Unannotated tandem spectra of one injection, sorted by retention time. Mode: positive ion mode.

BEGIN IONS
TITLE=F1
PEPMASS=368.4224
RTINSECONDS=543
96.076 8
100.074 8
110.060 7
111.084 8
111.115 7
112.115 7
119.086 7
124.998 8
125.091 6
133.100 10
136.121 11
149.121 7
159.112 6
160.139 9
181.116 6
183.059 9
184.073 16
195.076 8
207.052 9
238.175 7
257.238 9
259.088 9
264.268 7
272.160 8
273.290 7
280.301 6
283.251 7
291.165 8
293.088 6
298.274 6
324.324 9
327.211 7
348.345 6
366.268 8
366.319 7
368.425 100
END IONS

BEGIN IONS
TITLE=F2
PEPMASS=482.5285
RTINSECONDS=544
124.093 12
128.068 9
133.100 11
139.041 9
157.082 9
161.016 9
167.099 10
180.104 10
189.158 9
190.116 11
215.081 10
217.080 9
241.211 9
242.276 9
252.263 12
254.246 12
254.280 14
264.272 10
265.252 9
268.262 9
301.248 9
304.243 9
313.168 10
313.333 11
319.184 9
330.325 13
338.333 9
342.305 9
376.355 10
420.214 9
464.487 12
464.519 9
465.514 21
479.369 9
480.548 11
482.527 100
END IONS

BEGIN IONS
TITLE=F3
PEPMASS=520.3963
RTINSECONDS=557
121.067 12
155.009 12
174.144 13
175.105 11
184.073 11
196.136 17
224.087 11
242.252 11
249.097 14
251.188 14
254.247 100
254.289 14
255.249 18
265.269 13
270.890 13
280.172 12
294.210 11
349.348 11
362.192 14
405.289 13
406.325 13
418.265 16
419.351 12
459.348 12
460.431 14
461.335 11
473.343 13
477.366 27
478.387 12
493.466 11
507.573 12
517.325 25
518.372 13
518.445 17
518.574 15
520.396 49
END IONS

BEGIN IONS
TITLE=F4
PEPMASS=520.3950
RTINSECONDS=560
135.121 9
149.020 10
182.089 9
209.112 13
215.189 9
222.984 9
223.067 9
227.132 11
244.261 9
252.273 12
254.245 100
255.248 15
256.250 12
267.154 19
268.266 11
282.315 9
361.194 30
362.195 20
377.188 9
397.361 9
405.343 9
417.254 9
418.254 12
425.205 9
428.363 10
429.359 10
459.377 9
460.473 11
462.219 9
473.319 9
476.358 9
477.360 9
493.474 9
517.314 12
517.392 13
520.397 39
END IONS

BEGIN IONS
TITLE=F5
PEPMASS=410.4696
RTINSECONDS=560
107.085 16
109.101 10
110.102 12
116.994 18
124.999 14
129.112 9
132.100 11
150.042 14
158.156 10
159.112 11
164.146 12
169.166 14
171.007 9
184.070 28
185.074 10
186.078 12
186.225 23
189.016 9
203.155 9
207.104 9
215.253 10
220.211 9
233.225 11
264.265 18
265.267 17
280.312 12
292.293 11
295.131 12
301.134 16
304.209 9
364.353 9
371.293 9
377.350 10
391.188 10
393.393 9
410.469 100
END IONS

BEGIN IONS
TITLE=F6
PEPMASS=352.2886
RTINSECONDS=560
125.001 9
130.121 4
184.071 100
185.075 12
256.261 9
264.266 59
264.307 5
265.270 19
END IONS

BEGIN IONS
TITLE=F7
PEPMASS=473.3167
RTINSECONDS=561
91.060 8
95.087 7
109.100 6
119.926 5
120.082 15
165.165 6
166.086 14
169.079 6
173.135 14
248.097 5
249.066 18
250.065 6
275.236 6
282.276 6
286.204 5
299.196 5
305.128 38
306.133 14
306.196 6
308.032 6
312.237 8
313.270 8
335.215 5
361.192 100
362.195 19
364.248 6
371.282 6
379.222 6
405.388 9
413.262 9
417.262 15
418.255 7
433.378 6
452.514 6
471.315 5
471.395 8
END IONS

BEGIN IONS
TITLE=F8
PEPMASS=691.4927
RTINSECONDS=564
95.087 21
104.103 17
117.088 14
124.089 17
153.114 13
163.145 13
173.130 13
177.112 14
184.071 100
226.150 16
229.096 12
264.271 16
265.135 13
267.117 14
267.146 13
270.317 13
280.259 24
282.275 15
313.266 13
354.382 14
377.296 14
413.266 20
417.313 14
419.322 13
507.437 13
510.187 12
548.498 24
549.487 58
550.485 23
571.642 17
643.310 14
647.324 16
651.382 16
688.634 14
689.516 28
691.491 38
END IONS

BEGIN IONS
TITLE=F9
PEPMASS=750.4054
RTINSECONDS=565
124.997 6
130.099 4
132.100 4
184.072 100
185.074 11
606.549 4
709.381 35
710.382 15
711.380 13
712.383 6
747.603 5
748.614 5
END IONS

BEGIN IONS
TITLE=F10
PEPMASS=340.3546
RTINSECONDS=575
100.075 6
102.087 6
109.101 7
129.085 4
130.124 12
133.100 4
135.113 5
137.127 6
143.142 6
149.130 4
153.129 5
163.150 6
164.144 4
177.158 5
184.069 5
185.125 4
198.182 5
200.199 5
208.207 3
214.211 7
240.238 6
241.114 5
264.270 8
266.276 4
268.259 4
282.139 5
284.290 15
293.926 7
296.146 4
296.293 5
297.214 5
297.341 5
298.305 6
298.336 4
313.185 6
340.355 100
END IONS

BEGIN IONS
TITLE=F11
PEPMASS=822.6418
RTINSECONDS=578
100.035 5
155.009 6
156.137 8
162.954 6
178.059 7
184.072 100
185.074 19
186.078 9
187.083 6
188.085 7
199.110 7
286.305 5
368.445 7
426.354 7
482.522 6
489.865 6
494.562 6
495.579 6
508.585 5
509.535 6
509.574 8
510.567 6
524.576 6
538.583 5
627.521 7
646.622 9
658.522 7
708.449 6
760.612 6
764.600 8
766.573 5
767.576 7
779.595 7
819.710 6
820.497 8
822.642 24
END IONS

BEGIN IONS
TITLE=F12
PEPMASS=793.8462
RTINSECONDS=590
124.999 8
125.132 6
147.048 6
162.949 6
163.096 6
164.007 22
184.071 62
185.075 30
186.079 8
187.086 7
288.198 6
302.215 6
326.230 7
379.175 6
403.344 6
414.273 6
415.898 7
455.330 6
479.121 7
487.302 7
508.544 100
509.547 44
510.556 12
577.527 6
649.515 9
650.526 15
651.525 8
653.539 9
711.394 9
725.568 10
726.545 8
747.485 9
751.504 6
773.522 6
789.623 6
791.537 7
END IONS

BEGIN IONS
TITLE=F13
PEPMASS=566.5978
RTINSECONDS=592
97.100 23
106.070 20
133.107 26
142.024 22
155.110 19
175.147 23
179.147 23
183.064 19
195.087 20
199.140 31
235.092 19
264.268 35
265.271 22
267.130 21
268.289 22
269.131 26
269.302 22
281.251 19
282.273 26
282.312 50
284.292 32
286.309 43
328.265 21
413.206 20
415.346 22
425.397 100
425.451 25
426.400 68
433.335 23
475.395 23
491.563 21
503.442 20
506.475 19
508.988 24
564.427 32
564.602 48
END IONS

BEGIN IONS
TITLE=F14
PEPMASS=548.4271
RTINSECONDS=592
124.091 12
142.166 16
172.192 12
173.022 12
216.065 13
219.132 14
227.201 12
248.156 12
265.284 12
267.149 23
282.277 91
283.280 29
284.283 25
296.293 18
305.239 12
308.122 15
363.172 29
401.219 13
462.407 14
475.302 12
479.456 13
489.384 22
490.339 13
492.548 24
500.320 12
508.541 47
509.547 42
510.543 21
532.539 16
544.564 13
545.381 19
545.413 19
545.462 12
546.404 14
546.492 15
548.426 100
END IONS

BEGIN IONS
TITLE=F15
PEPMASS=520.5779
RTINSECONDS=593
93.056 11
97.102 10
103.059 10
109.103 9
118.058 9
120.959 10
141.163 9
145.097 9
151.147 10
158.844 11
265.111 9
265.135 11
268.311 12
270.309 14
271.308 10
284.289 9
286.305 14
310.352 10
337.144 10
349.188 9
352.184 12
420.450 10
429.886 9
473.381 10
474.428 9
478.342 9
496.561 11
501.486 10
502.488 10
517.466 11
518.355 10
518.411 19
518.451 11
518.498 11
518.576 10
520.580 100
END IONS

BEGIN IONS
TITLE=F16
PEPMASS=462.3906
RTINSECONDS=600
95.081 12
111.082 13
114.088 12
121.100 10
123.118 14
132.109 15
154.085 12
165.090 12
169.164 14
171.140 12
205.178 17
212.205 14
223.121 15
226.252 12
238.218 12
253.101 12
259.132 16
270.236 12
285.276 16
286.303 17
317.167 12
326.338 12
371.293 13
377.366 12
405.235 11
407.700 14
415.310 12
420.344 89
421.339 35
422.361 15
437.393 12
448.446 12
459.383 17
459.476 11
460.382 21
462.397 100
END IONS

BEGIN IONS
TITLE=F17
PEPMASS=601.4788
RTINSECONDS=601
139.085 10
161.079 10
188.066 17
215.128 11
270.252 11
272.948 9
281.261 14
283.279 16
286.304 10
298.316 10
303.222 15
311.293 20
313.319 12
321.203 19
321.238 76
322.241 25
323.241 12
338.312 9
345.051 9
349.244 13
372.204 9
389.237 11
389.335 10
391.212 10
440.370 9
466.268 10
475.395 11
498.513 10
512.359 10
561.375 16
563.298 10
585.563 9
586.448 10
599.432 19
599.575 16
601.480 100
END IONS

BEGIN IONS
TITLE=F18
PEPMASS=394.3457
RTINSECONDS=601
95.087 8
104.107 8
110.098 10
111.116 8
133.098 9
137.129 10
142.122 11
164.134 8
165.164 8
166.050 10
169.086 9
169.156 9
172.171 8
183.106 7
184.072 8
189.125 9
199.039 8
214.217 9
227.102 9
227.195 9
239.109 10
239.146 8
251.103 11
257.277 8
261.188 10
263.181 8
264.117 10
271.155 7
279.161 7
284.153 8
316.211 10
321.333 9
335.182 8
338.337 8
349.355 7
394.345 100
END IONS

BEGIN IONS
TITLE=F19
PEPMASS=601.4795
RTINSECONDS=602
97.073 7
111.120 14
118.082 7
124.082 8
127.112 11
165.114 8
217.119 7
217.145 7
235.163 18
258.248 8
259.277 9
303.228 11
304.123 9
304.168 9
307.244 8
311.290 8
317.178 8
318.223 9
319.227 10
321.238 56
322.243 34
337.019 7
338.308 15
363.164 9
372.213 9
373.224 7
422.427 9
487.377 10
536.578 8
557.449 7
585.563 7
598.621 7
599.434 11
599.479 9
599.645 11
601.480 100
END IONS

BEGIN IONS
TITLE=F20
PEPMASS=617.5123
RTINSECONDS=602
109.078 37
110.068 35
111.091 11
156.100 13
177.131 11
178.106 12
184.064 13
187.070 13
221.221 12
254.248 22
259.245 12
275.170 14
282.289 14
284.280 11
287.308 12
309.268 12
320.287 15
339.285 18
342.221 12
347.208 13
359.253 11
361.347 12
377.254 11
386.192 12
392.373 11
399.343 13
401.347 11
445.387 11
459.404 11
508.526 11
554.580 12
614.546 24
615.202 11
615.453 34
615.484 17
617.510 100
END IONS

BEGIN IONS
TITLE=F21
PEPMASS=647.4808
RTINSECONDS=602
104.105 6
113.132 6
124.087 5
137.104 5
137.130 6
140.079 5
182.073 5
212.202 5
223.101 5
245.222 5
252.265 16
259.162 5
264.267 100
265.227 5
265.270 27
266.270 6
273.175 4
282.277 25
283.277 4
285.240 5
286.303 4
302.136 5
309.223 5
322.311 5
335.222 7
335.263 6
350.322 6
391.237 8
430.333 5
529.459 6
613.605 6
630.624 5
631.600 5
644.487 6
645.601 9
647.482 41
END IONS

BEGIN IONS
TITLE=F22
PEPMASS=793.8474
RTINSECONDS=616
118.082 8
129.132 5
141.066 4
164.008 12
184.070 35
185.074 6
186.070 5
286.312 5
287.317 5
294.192 4
297.279 5
479.251 4
488.271 4
508.542 100
509.546 27
510.542 11
545.445 5
605.546 5
666.481 4
667.508 5
722.560 4
725.556 18
726.566 5
731.705 5
734.471 6
790.529 6
END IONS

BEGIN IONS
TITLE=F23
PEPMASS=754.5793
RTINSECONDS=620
117.091 6
121.098 5
137.100 5
146.980 8
184.071 100
185.132 5
205.110 6
210.119 7
245.226 10
255.079 6
261.217 13
261.246 6
263.238 9
266.144 5
266.280 5
271.243 5
273.162 5
286.315 9
337.269 14
338.273 13
339.284 6
340.291 7
368.388 5
371.251 6
389.297 5
418.314 6
425.365 6
438.505 5
599.503 20
600.506 13
602.515 5
617.511 20
618.519 12
696.478 6
711.369 9
752.569 6
END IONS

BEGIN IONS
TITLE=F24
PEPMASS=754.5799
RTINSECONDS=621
107.087 6
109.103 6
121.102 7
132.098 6
145.058 6
155.108 6
157.102 5
161.130 7
164.022 6
172.137 6
184.072 100
185.136 6
214.152 6
230.225 6
243.215 6
245.221 8
258.273 7
261.216 10
272.187 6
337.271 48
338.274 10
383.278 8
389.309 9
390.304 7
399.327 6
496.335 6
509.540 6
519.435 6
599.499 13
600.511 8
617.515 17
618.518 10
693.452 10
696.586 6
711.387 7
752.564 9
END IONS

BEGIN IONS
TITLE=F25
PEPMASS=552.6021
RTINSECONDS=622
122.064 17
124.938 17
125.129 16
153.168 16
196.922 19
222.189 31
240.275 15
242.279 18
254.283 36
258.282 25
266.277 31
269.246 17
270.283 22
281.274 18
282.283 18
282.311 44
283.312 18
296.300 16
298.317 16
341.357 20
403.268 16
464.519 17
491.286 16
492.549 53
494.544 18
506.563 17
508.540 100
509.424 21
509.548 61
534.549 34
535.550 22
549.443 16
549.586 16
550.629 91
550.919 16
552.604 33
END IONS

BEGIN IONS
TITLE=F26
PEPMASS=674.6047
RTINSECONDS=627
124.085 39
124.104 15
153.091 15
163.116 16
165.107 14
165.164 14
166.094 60
167.095 35
171.061 13
175.107 13
184.070 19
193.082 14
264.265 17
282.318 13
284.275 14
292.294 15
311.242 13
325.289 17
373.136 13
405.350 15
425.351 14
427.178 13
428.358 13
438.497 15
493.556 14
510.563 13
555.433 15
556.466 13
572.382 15
610.548 15
614.525 15
659.600 13
671.611 36
672.600 15
672.645 26
674.604 100
END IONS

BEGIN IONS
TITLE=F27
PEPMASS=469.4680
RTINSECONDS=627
107.093 8
121.097 8
135.116 10
154.134 10
155.093 9
175.146 9
184.881 9
192.039 12
198.181 8
199.137 10
207.204 7
214.213 8
240.264 7
244.261 100
245.261 8
247.858 7
254.286 12
258.277 8
264.071 9
267.276 8
280.297 10
287.165 7
296.325 10
313.265 8
339.082 9
343.327 9
375.255 12
379.182 8
394.224 7
422.464 9
425.248 8
449.801 11
466.487 9
466.530 34
467.357 8
467.538 22
END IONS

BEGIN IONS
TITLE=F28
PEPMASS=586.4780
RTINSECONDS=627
95.063 7
97.101 8
110.074 6
111.113 6
120.086 7
125.127 5
133.081 6
136.955 6
139.120 6
154.121 6
191.104 5
198.114 6
228.930 6
256.228 6
258.278 10
259.279 7
269.249 8
277.295 6
283.314 7
286.226 6
294.273 7
296.282 9
296.306 7
347.310 6
401.238 6
406.311 6
425.388 6
429.449 5
528.936 7
531.495 6
542.417 6
548.420 6
583.647 7
584.456 8
584.602 14
586.477 100
END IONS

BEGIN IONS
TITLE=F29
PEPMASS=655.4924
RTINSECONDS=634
97.103 12
118.087 18
123.110 13
124.087 14
129.094 16
135.110 12
145.095 14
148.084 18
176.130 12
179.028 13
211.210 13
231.119 14
252.265 35
258.285 14
263.204 12
264.266 99
265.269 45
266.271 12
275.170 12
282.270 28
308.260 18
326.271 23
333.169 13
336.257 12
338.279 12
355.386 15
370.359 33
371.374 14
372.371 12
373.230 17
421.411 13
425.444 14
598.483 14
616.607 14
653.499 14
655.492 100
END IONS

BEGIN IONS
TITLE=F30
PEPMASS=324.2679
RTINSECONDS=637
93.045 8
95.096 9
107.061 8
112.018 10
114.032 8
122.094 7
128.037 7
139.075 9
156.075 4
186.216 9
193.088 9
200.109 8
203.109 6
214.120 5
217.115 5
224.140 6
226.099 10
230.132 5
240.105 9
249.118 8
250.083 6
252.263 7
254.250 6
256.117 10
257.139 8
265.106 9
282.131 4
283.157 6
286.300 5
306.278 6
322.256 7
322.308 7
324.269 100
END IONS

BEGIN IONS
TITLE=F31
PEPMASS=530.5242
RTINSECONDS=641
109.096 8
118.119 6
124.086 6
134.065 6
137.127 6
139.083 6
165.166 7
176.988 5
197.075 5
204.827 5
229.171 6
233.002 8
240.271 5
247.155 7
256.126 6
262.255 7
266.289 8
269.242 6
280.264 14
286.308 9
316.302 5
318.154 8
321.332 7
415.289 7
417.406 6
451.380 9
480.496 6
485.459 6
486.519 10
487.296 6
487.358 7
513.508 6
516.523 6
528.349 8
528.548 100
530.524 42
END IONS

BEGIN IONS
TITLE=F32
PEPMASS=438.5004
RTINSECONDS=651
97.098 6
98.075 7
115.088 5
124.084 7
126.100 5
132.097 6
138.118 5
145.099 4
151.113 6
156.134 6
159.119 5
160.046 7
167.024 5
168.172 7
186.183 11
191.145 7
206.892 5
210.087 4
211.091 5
212.195 5
214.257 6
226.213 6
226.251 4
234.172 5
242.246 6
244.257 13
265.141 5
269.294 5
283.100 5
362.336 4
373.086 6
378.191 5
394.185 5
412.732 4
436.400 4
438.500 100
END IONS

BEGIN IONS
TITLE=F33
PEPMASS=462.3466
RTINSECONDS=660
90.980 22
94.072 17
105.069 64
109.098 21
121.058 32
121.099 37
145.098 30
155.058 30
159.117 26
165.159 29
171.142 18
185.098 21
192.180 30
197.189 19
204.944 13
215.174 26
218.048 34
227.180 25
233.230 17
242.288 26
283.238 20
296.248 25
333.273 22
348.181 22
367.336 22
368.333 25
415.366 24
417.305 18
426.382 24
460.344 40
460.404 21
462.347 68
462.352 100
END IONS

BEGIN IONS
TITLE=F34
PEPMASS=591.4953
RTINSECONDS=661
125.134 5
135.113 6
139.109 4
233.246 4
236.233 6
252.263 6
253.284 5
264.267 100
265.269 15
272.256 4
282.277 22
310.310 11
311.113 5
336.321 7
529.418 5
531.476 7
532.473 7
577.597 7
589.440 12
591.496 18
END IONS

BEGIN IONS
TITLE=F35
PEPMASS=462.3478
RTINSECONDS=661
118.071 24
123.081 19
139.170 14
145.102 24
151.150 21
153.050 18
159.112 17
163.145 20
165.009 20
171.137 24
181.095 18
191.173 15
198.235 23
199.140 15
242.281 36
255.078 18
266.143 17
269.263 15
291.172 17
325.075 16
326.291 18
367.350 19
368.345 24
369.273 16
391.212 15
415.318 25
417.333 19
418.329 16
426.374 21
430.398 15
435.467 21
445.386 17
459.330 17
459.416 19
460.413 17
462.349 100
END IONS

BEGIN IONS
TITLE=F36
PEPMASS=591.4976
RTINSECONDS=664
109.061 7
125.081 8
141.159 15
247.247 8
252.269 21
261.118 7
264.267 100
265.277 14
269.250 9
271.283 8
282.279 34
283.280 13
284.289 7
292.299 11
294.251 7
308.289 21
309.304 7
310.307 11
314.345 7
327.329 7
338.349 9
424.407 8
466.525 9
471.455 7
529.415 8
529.458 8
531.423 8
531.473 21
532.364 7
532.481 7
546.552 10
558.455 7
576.562 11
589.478 18
589.532 10
591.493 35
END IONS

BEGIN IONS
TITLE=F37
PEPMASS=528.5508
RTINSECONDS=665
115.122 8
132.101 7
151.145 7
166.081 6
187.090 8
191.113 7
195.008 6
219.213 7
222.080 7
226.250 7
238.249 7
241.223 7
255.117 7
255.292 6
256.265 6
264.269 7
268.256 7
268.289 6
269.297 7
270.308 6
272.290 6
286.308 7
297.123 6
318.926 6
378.294 8
410.182 7
417.160 6
437.668 6
485.392 7
507.619 8
524.540 7
524.604 8
525.606 82
526.530 9
526.602 35
528.550 100
END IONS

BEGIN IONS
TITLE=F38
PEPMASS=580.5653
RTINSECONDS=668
118.086 16
132.060 13
134.067 13
197.075 16
235.119 14
250.211 14
254.276 55
256.258 27
257.263 19
259.289 14
268.295 36
269.294 16
277.207 17
282.274 16
282.312 50
285.292 14
294.301 13
295.287 16
310.306 22
327.235 14
333.171 13
340.365 13
346.299 14
492.553 22
520.575 100
520.656 13
521.583 32
522.589 39
538.579 21
539.587 19
563.574 15
564.472 26
564.528 24
577.447 16
578.508 17
580.557 79
END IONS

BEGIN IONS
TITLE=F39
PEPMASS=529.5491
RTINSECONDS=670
95.091 14
97.031 18
105.067 11
121.069 16
124.080 14
151.113 11
193.118 12
195.099 15
203.181 14
239.090 14
243.289 13
255.208 14
259.126 13
280.099 13
286.310 15
287.308 14
288.316 11
289.272 14
327.154 13
337.175 14
391.275 13
394.380 15
442.429 18
445.327 12
499.516 17
501.495 11
509.469 12
512.511 15
513.331 11
521.252 21
526.532 23
526.591 38
527.361 15
527.430 16
527.590 15
529.553 100
END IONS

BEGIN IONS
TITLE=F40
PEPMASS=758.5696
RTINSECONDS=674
162.995 5
175.132 4
183.148 5
184.071 100
185.074 6
218.921 7
221.003 4
265.253 5
286.311 10
287.305 5
430.919 5
463.140 5
466.536 7
482.530 4
522.594 13
754.788 4
755.449 5
755.689 6
756.686 5
758.569 5
END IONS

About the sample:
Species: Homo sapiens
MS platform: maXis
Study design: Sputum from cystic fibrosis patients was cultured at different pH values (5 to 8.5) to see how pH changes the sputum metabolome. Each patient sample is compared across the pH series, with uncultured sputum and a control series (Con) also included.
Dose: pH 6.5
Treatment: culture in medium at set pH
Material: cystic fibrosis sputum
Clinical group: cystic fibrosis
Title: WinCF pH Experiment Dec 2015
Accession: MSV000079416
